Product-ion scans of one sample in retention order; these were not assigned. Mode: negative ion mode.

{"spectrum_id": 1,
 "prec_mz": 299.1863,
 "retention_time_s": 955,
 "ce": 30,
 "mz_values": [59.014,299.190,87.009,281.212],
 "intensity_values": [999,857,565,461]}

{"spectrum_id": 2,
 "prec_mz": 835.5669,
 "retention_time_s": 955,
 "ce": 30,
 "mz_values": [761.621,269.249,283.264,760.630,284.268,305.249,270.252,306.253,168.043,753.555,759.633,758.624,312.300,283.296],
 "intensity_values": [999,895,737,568,512,462,431,406,274,204,196,167,74,70]}

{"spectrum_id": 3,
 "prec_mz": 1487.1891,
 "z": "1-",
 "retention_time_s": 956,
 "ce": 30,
 "mz_values": [281.249,267.233,714.545,715.547,268.237,282.253,464.317,450.298,281.286,716.548,169.214],
 "intensity_values": [999,834,481,401,281,237,73,70,69,41,32]}

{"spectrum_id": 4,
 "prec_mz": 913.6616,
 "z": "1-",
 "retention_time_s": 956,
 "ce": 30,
 "mz_values": [141.017,757.620,758.626,168.043],
 "intensity_values": [999,296,55,39]}

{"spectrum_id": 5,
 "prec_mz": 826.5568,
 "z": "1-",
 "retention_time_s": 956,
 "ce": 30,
 "mz_values": [281.249,283.265,744.559,535.536,253.218,513.238],
 "intensity_values": [999,293,233,67,64,61]}

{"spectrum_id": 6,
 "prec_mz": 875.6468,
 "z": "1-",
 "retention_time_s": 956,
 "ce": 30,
 "mz_values": [296.267,295.264,297.271,801.613,800.620,298.273,792.061,632.376],
 "intensity_values": [999,900,672,295,91,80,73,69]}

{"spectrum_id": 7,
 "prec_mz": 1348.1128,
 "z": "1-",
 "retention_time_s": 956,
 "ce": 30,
 "mz_values": [255.529,305.249,353.465,322.916],
 "intensity_values": [999,917,828,824]}

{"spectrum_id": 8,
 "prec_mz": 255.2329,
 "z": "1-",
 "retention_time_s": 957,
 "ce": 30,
 "mz_values": [255.233,255.197,255.260,255.162,255.126],
 "intensity_values": [999,107,17,11,9]}

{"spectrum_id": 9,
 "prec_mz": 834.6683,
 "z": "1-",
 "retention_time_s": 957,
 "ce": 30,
 "mz_values": [760.633,759.630,168.043,283.264,305.249,269.249,758.626,757.622,761.633,169.046,170.048,311.297],
 "intensity_values": [999,336,221,158,130,122,120,68,57,53,34,20]}

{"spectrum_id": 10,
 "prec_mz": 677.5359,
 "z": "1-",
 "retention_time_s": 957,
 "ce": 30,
 "mz_values": [244.718,79.367,110.517,279.226,134.421],
 "intensity_values": [999,992,991,936,932]}

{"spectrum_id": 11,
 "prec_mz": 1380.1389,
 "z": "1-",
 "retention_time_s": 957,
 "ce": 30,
 "mz_values": [305.249,752.565,464.314,446.307,197.920,784.301,262.771,212.059,535.567],
 "intensity_values": [999,533,120,118,74,74,73,69,65]}

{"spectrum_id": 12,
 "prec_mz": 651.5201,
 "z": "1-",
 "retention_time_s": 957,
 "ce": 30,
 "mz_values": [81.131,327.916,77.652,69.964,347.606],
 "intensity_values": [999,807,793,772,726]}

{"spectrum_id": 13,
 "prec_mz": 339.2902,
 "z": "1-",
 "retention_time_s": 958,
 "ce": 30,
 "mz_values": [339.291,76.046],
 "intensity_values": [999,88]}

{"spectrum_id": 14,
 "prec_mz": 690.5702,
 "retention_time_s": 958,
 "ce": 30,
 "mz_values": [241.218,242.222,87.918,431.678,167.011],
 "intensity_values": [999,160,105,104,85]}

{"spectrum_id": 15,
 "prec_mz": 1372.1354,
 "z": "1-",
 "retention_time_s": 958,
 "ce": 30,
 "mz_values": [281.249,283.265,744.561,759.891,1280.873,594.456,264.142],
 "intensity_values": [999,403,397,149,149,141,126]}

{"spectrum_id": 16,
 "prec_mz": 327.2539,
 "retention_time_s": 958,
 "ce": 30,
 "mz_values": [327.257,59.014,57.034,309.247,87.010,121.967],
 "intensity_values": [999,503,194,180,170,154]}

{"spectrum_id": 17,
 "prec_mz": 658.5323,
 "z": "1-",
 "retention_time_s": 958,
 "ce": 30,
 "mz_values": [237.304,129.808,90.607,90.614,104.548,112.163,172.023,107.648,152.195,87.456,79.156,290.246],
 "intensity_values": [999,978,976,974,963,963,944,941,935,898,892,874]}

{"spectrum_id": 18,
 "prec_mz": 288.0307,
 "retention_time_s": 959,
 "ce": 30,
 "mz_values": [59.014,227.973,203.973,185.963,228.980],
 "intensity_values": [999,154,108,58,39]}

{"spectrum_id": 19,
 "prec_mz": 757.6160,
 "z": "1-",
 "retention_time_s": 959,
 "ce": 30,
 "mz_values": [757.623,168.043],
 "intensity_values": [999,362]}

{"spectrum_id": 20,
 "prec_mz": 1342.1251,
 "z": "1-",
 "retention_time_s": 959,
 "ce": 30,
 "mz_values": [267.234,281.248,504.235],
 "intensity_values": [999,409,269]}

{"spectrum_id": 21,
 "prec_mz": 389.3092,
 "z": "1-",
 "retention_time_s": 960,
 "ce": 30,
 "mz_values": [59.014,87.009,369.284,148.141],
 "intensity_values": [999,59,44,36]}

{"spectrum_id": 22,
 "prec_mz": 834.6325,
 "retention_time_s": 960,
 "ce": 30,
 "mz_values": [760.632,759.630,168.043,758.627,269.249,757.624,283.265,305.250,170.048,169.047,761.632],
 "intensity_values": [999,309,220,133,102,91,86,67,48,47,47]}

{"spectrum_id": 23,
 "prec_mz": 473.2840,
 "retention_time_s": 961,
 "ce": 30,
 "mz_values": [473.283,59.014,87.009,203.158,381.372,73.029,100.875,163.019,234.083],
 "intensity_values": [999,202,103,69,60,60,57,57,55]}

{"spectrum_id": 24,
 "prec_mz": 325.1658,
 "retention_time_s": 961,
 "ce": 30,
 "mz_values": [325.167,88.083],
 "intensity_values": [999,473]}

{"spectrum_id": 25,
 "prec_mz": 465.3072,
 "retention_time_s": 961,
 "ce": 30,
 "mz_values": [59.014,405.287,398.382,50.058],
 "intensity_values": [999,333,193,153]}

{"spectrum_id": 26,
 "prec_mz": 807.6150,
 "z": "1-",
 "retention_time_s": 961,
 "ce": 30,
 "mz_values": [757.625,168.043,758.629,757.464,180.001,100.934],
 "intensity_values": [999,164,115,82,46,42]}

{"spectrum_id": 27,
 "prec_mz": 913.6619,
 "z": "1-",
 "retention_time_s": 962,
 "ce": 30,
 "mz_values": [141.017,757.622,758.632,168.043,387.736],
 "intensity_values": [999,330,48,26,20]}

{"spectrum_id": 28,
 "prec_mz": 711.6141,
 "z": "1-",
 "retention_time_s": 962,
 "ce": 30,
 "mz_values": [111.910,184.934,266.273,167.183],
 "intensity_values": [999,993,982,937]}

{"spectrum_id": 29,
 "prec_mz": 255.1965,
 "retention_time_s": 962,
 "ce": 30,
 "mz_values": [255.198,59.014],
 "intensity_values": [999,62]}

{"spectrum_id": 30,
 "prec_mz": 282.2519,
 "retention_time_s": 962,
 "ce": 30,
 "mz_values": [282.252,99.045,106.856,67.891,111.877],
 "intensity_values": [999,74,70,62,56]}

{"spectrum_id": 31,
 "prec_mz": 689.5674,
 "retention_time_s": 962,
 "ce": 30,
 "mz_values": [241.218,255.234,364.158,206.776,131.064,126.051,403.134,253.900,117.915,84.987],
 "intensity_values": [999,621,437,400,399,395,379,377,372,365]}

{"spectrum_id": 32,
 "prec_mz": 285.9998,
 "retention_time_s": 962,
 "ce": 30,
 "mz_values": [59.014,201.980,267.199,247.081,57.039,278.270],
 "intensity_values": [999,352,300,281,267,266]}

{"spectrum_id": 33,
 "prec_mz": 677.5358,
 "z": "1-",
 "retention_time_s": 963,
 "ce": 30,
 "mz_values": [111.815,83.015,74.174],
 "intensity_values": [999,862,859]}

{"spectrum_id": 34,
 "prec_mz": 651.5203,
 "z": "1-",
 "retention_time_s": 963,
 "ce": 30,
 "mz_values": [112.878,170.065,90.322,68.760,224.769],
 "intensity_values": [999,919,855,852,850]}

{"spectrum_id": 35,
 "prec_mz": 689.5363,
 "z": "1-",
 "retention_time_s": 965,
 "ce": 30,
 "mz_values": [241.217,255.234,227.203,514.092,362.063],
 "intensity_values": [999,462,257,175,141]}

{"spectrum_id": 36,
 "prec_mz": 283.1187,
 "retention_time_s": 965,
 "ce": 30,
 "mz_values": [111.909],
 "intensity_values": [999]}

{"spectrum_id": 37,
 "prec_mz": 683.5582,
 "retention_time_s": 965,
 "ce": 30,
 "mz_values": [623.579,290.362,644.458,278.801],
 "intensity_values": [999,536,534,515]}

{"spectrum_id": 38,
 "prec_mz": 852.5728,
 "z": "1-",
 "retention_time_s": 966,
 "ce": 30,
 "mz_values": [307.266,295.266,283.263,231.119,99.135,314.712,223.966],
 "intensity_values": [999,926,332,281,281,276,274]}

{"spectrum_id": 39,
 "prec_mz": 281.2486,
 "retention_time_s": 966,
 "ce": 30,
 "mz_values": [281.249,237.185],
 "intensity_values": [999,5]}

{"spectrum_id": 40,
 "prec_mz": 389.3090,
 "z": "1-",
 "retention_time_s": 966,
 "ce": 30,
 "mz_values": [59.014,281.156,382.361,183.038],
 "intensity_values": [999,46,43,38]}

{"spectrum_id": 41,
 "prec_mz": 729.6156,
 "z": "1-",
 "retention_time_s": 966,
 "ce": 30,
 "mz_values": [281.250,282.254,269.248,382.207,82.910,125.042,177.799],
 "intensity_values": [999,705,652,365,332,312,306]}

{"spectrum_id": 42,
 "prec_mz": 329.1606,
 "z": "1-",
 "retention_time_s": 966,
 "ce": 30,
 "mz_values": [329.163,59.014,87.009,143.072,72.029,208.978,98.100,245.989],
 "intensity_values": [999,606,568,393,287,262,260,236]}

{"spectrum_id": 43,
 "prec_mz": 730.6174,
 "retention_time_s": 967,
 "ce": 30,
 "mz_values": [281.249,267.235,280.237,356.319,549.784,559.963],
 "intensity_values": [999,535,325,155,155,145]}

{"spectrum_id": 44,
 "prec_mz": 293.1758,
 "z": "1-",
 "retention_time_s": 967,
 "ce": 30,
 "mz_values": [193.161,293.178,249.186,221.156,236.106,141.051,144.006,180.031],
 "intensity_values": [999,669,575,412,401,393,344,327]}

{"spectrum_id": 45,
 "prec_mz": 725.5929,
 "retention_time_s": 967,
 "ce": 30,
 "mz_values": [279.233,464.316,710.672,503.171,304.953,681.941,721.510,281.249,483.578,265.068],
 "intensity_values": [999,791,685,632,608,597,586,576,573,527]}

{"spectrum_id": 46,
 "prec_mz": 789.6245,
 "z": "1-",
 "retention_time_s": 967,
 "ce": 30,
 "mz_values": [168.043,121.029,169.047,170.047,540.839,111.112],
 "intensity_values": [999,992,204,81,50,50]}

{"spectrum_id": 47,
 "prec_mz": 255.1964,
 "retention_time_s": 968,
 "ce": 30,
 "mz_values": [255.197,59.014],
 "intensity_values": [999,75]}

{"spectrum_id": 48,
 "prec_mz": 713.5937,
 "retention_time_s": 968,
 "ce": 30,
 "mz_values": [267.233,464.315,446.304],
 "intensity_values": [999,87,41]}

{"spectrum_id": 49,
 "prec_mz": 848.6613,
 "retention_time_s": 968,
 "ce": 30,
 "mz_values": [788.637,168.044,339.327,301.219,774.621,695.246,493.466,768.182,625.590,446.428],
 "intensity_values": [999,692,677,651,418,189,189,186,178,171]}

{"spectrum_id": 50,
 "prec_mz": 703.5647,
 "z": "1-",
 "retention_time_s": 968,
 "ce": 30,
 "mz_values": [148.066,77.633,201.257,95.250],
 "intensity_values": [999,963,962,942]}

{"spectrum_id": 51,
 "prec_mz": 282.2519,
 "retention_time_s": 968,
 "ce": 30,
 "mz_values": [282.252,62.129,77.447,58.264,98.603,76.156,50.457,51.058],
 "intensity_values": [999,86,84,80,78,77,73,70]}

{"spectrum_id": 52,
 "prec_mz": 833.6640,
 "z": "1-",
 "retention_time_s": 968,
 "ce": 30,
 "mz_values": [283.264,269.249,760.594,255.233,297.282,270.254,168.044,283.301,284.268,761.588,461.892,325.314,587.308,142.821],
 "intensity_values": [999,960,397,258,237,84,79,78,68,53,46,45,45,43]}

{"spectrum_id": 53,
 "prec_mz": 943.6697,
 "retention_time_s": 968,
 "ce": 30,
 "mz_values": [141.017,100.934,158.975,787.629,157.050,159.067,168.043,591.260,788.631,267.232,98.939,113.062,156.981,601.071],
 "intensity_values": [999,489,400,391,240,99,98,94,76,66,64,59,58,52]}

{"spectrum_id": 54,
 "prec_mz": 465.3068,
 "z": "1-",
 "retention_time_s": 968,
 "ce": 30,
 "mz_values": [59.014,405.287,87.632,84.279,152.272],
 "intensity_values": [999,335,151,147,145]}

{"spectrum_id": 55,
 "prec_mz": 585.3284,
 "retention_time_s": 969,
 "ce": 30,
 "mz_values": [159.085,79.596,344.144,88.179,97.253,129.414,102.146,278.475,84.936],
 "intensity_values": [999,74,72,70,66,61,58,57,56]}

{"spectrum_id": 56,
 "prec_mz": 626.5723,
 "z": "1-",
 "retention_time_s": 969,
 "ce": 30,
 "mz_values": [626.577,78.483,432.529,86.401,91.845],
 "intensity_values": [999,600,443,401,398]}

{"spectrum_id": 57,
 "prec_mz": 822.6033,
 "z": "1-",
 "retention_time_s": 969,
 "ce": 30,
 "mz_values": [281.250,785.634,282.252,741.570,674.013,801.731,193.864,102.055,436.967,373.708,292.857],
 "intensity_values": [999,815,644,449,351,337,321,316,314,306,288]}

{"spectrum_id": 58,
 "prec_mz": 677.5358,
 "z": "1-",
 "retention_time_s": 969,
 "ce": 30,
 "mz_values": [163.552,204.342,230.323,178.215,305.194],
 "intensity_values": [999,971,961,894,879]}

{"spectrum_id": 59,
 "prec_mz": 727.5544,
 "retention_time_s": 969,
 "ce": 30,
 "mz_values": [279.233,281.249,267.235,667.604,97.973,103.883,620.087,256.199],
 "intensity_values": [999,253,195,163,126,121,121,114]}

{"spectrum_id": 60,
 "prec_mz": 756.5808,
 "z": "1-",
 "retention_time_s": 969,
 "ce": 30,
 "mz_values": [306.253,168.043,281.248,307.256,305.248,309.280,269.250,282.252,308.260,100.072,387.011,549.890,440.772],
 "intensity_values": [999,914,671,518,505,316,297,290,190,106,105,105,102]}

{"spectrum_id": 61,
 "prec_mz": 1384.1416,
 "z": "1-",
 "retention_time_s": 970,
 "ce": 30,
 "mz_values": [267.234,281.250,716.557,245.233,574.809,589.067,369.955],
 "intensity_values": [999,894,502,398,370,319,299]}

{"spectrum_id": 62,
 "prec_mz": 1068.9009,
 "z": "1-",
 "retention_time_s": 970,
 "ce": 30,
 "mz_values": [604.566,784.638,119.035,755.866,248.237,387.240],
 "intensity_values": [999,893,579,518,469,464]}

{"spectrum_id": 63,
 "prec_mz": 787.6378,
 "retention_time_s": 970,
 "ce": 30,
 "mz_values": [787.633,168.043,281.250,607.577,101.024,89.024],
 "intensity_values": [999,807,21,18,17,17]}

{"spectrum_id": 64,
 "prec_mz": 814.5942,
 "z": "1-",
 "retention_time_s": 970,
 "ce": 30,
 "mz_values": [281.249,309.279,295.264,814.602,267.234,339.329,661.320],
 "intensity_values": [999,826,650,521,343,123,106]}

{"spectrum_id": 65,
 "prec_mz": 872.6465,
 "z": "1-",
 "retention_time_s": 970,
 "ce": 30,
 "mz_values": [295.265,798.620,267.234,438.742,568.352,507.534,819.171],
 "intensity_values": [999,303,220,128,122,117,115]}

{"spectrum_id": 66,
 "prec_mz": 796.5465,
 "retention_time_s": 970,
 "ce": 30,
 "mz_values": [267.233,714.544,279.233,464.313,337.312,268.236,446.303,267.270,267.196,307.265],
 "intensity_values": [999,244,177,67,63,50,36,36,29,22]}

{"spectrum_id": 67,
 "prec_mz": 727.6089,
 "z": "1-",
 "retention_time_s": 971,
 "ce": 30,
 "mz_values": [279.233,281.249,667.609,267.233,280.238,203.875,267.945,655.497,334.037,116.955,100.994,221.885],
 "intensity_values": [999,462,404,210,185,153,121,119,119,117,115,108]}

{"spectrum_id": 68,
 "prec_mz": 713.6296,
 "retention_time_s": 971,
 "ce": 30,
 "mz_values": [267.233,464.315,446.305],
 "intensity_values": [999,81,43]}

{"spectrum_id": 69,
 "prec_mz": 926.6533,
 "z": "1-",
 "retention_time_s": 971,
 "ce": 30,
 "mz_values": [141.017,283.265,784.624,806.619,284.268,604.568,141.004,119.035,528.130,605.577,834.878,590.620,371.925,206.988],
 "intensity_values": [999,428,407,284,180,171,126,89,80,79,77,77,75,74]}

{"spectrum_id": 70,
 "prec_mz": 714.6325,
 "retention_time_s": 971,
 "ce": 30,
 "mz_values": [267.233,464.315,268.236,446.305],
 "intensity_values": [999,88,74,38]}

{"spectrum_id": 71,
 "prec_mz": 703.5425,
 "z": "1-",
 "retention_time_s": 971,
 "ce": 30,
 "mz_values": [468.272],
 "intensity_values": [999]}

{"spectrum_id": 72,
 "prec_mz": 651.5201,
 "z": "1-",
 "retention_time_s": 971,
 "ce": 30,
 "mz_values": [107.368,416.827],
 "intensity_values": [999,961]}

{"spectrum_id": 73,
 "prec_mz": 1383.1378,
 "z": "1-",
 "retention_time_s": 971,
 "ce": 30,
 "mz_values": [267.234,473.554,459.656,491.335,285.044,251.212],
 "intensity_values": [999,511,439,432,426,419]}

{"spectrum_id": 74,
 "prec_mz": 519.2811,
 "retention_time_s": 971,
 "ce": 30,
 "mz_values": [59.014,99.045,57.917,97.066,171.865],
 "intensity_values": [999,486,459,449,405]}

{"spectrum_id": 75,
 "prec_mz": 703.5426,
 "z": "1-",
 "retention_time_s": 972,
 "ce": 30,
 "mz_values": [306.286,658.847,193.959,210.962],
 "intensity_values": [999,876,786,778]}

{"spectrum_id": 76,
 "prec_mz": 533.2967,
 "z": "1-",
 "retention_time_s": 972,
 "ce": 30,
 "mz_values": [59.014,213.827,97.066,64.001,222.789],
 "intensity_values": [999,624,561,526,482]}

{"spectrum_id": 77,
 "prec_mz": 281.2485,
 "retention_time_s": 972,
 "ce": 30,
 "mz_values": [281.249,237.186],
 "intensity_values": [999,5]}

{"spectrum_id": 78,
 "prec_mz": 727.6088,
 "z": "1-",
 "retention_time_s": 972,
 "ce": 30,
 "mz_values": [140.012,78.959,81.066,281.248,279.234,280.236],
 "intensity_values": [999,230,143,36,32,23]}

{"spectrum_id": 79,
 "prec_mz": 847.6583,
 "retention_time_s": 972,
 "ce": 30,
 "mz_values": [773.619,787.639,168.043,774.624,325.321],
 "intensity_values": [999,964,797,201,143]}

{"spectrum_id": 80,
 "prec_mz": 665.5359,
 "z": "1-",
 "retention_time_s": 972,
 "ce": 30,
 "mz_values": [92.793],
 "intensity_values": [999]}

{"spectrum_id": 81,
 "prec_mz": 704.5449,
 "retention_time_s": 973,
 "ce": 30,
 "mz_values": [698.062,190.104,462.211,301.158],
 "intensity_values": [999,904,843,785]}

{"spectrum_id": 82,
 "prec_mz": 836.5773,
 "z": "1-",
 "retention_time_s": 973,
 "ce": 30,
 "mz_values": [305.249,754.575,466.327,306.251,755.586,787.626,683.206,271.257,283.262,690.678],
 "intensity_values": [999,312,82,70,50,47,39,39,37,36]}

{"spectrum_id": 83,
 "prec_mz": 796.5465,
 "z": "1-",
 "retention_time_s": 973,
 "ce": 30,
 "mz_values": [267.233,268.237,715.550,281.250,295.266,716.559,279.231,466.331,218.802,260.108],
 "intensity_values": [999,520,213,205,166,147,146,74,71,67]}

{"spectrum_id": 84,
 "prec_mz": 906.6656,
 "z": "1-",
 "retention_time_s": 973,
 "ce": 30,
 "mz_values": [169.755,175.776,350.984],
 "intensity_values": [999,998,974]}

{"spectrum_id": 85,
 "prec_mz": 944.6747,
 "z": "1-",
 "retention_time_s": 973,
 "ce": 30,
 "mz_values": [141.017,788.639,100.934,461.909,535.702,671.692,523.943,275.834,335.388],
 "intensity_values": [999,309,225,144,125,122,111,109,107]}

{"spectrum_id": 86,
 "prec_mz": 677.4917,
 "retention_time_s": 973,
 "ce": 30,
 "mz_values": [135.924,561.803,510.513,176.187,147.082],
 "intensity_values": [999,927,869,711,678]}

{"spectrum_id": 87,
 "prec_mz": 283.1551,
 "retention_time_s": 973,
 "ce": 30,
 "mz_values": [283.156,59.014],
 "intensity_values": [999,660]}

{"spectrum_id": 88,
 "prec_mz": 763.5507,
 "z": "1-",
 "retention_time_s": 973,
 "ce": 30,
 "mz_values": [121.029,558.532,89.864,260.866,665.108,191.006,151.883],
 "intensity_values": [999,48,40,39,38,37,35]}

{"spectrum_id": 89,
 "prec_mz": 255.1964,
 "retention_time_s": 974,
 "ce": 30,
 "mz_values": [255.197,105.090],
 "intensity_values": [999,63]}

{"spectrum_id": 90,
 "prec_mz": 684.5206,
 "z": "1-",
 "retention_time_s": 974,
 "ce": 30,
 "mz_values": [194.009,660.890,257.102,270.737],
 "intensity_values": [999,979,949,863]}

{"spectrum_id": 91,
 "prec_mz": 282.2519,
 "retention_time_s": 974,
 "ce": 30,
 "mz_values": [282.252,80.377,83.802,71.289],
 "intensity_values": [999,77,67,63]}

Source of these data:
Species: Caenorhabditis elegans
MS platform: Thermo Orbitrap ID-X Tribrid
Preparation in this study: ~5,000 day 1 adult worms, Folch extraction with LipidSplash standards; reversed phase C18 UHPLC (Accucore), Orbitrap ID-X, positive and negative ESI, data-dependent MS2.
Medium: NGM plates with OP50, 51 mM NaCl
Material: whole worms (day 1 adults)
Method: negative mode lipidomics, C18
Genotype: wild type
Time: day 1 adult
Project: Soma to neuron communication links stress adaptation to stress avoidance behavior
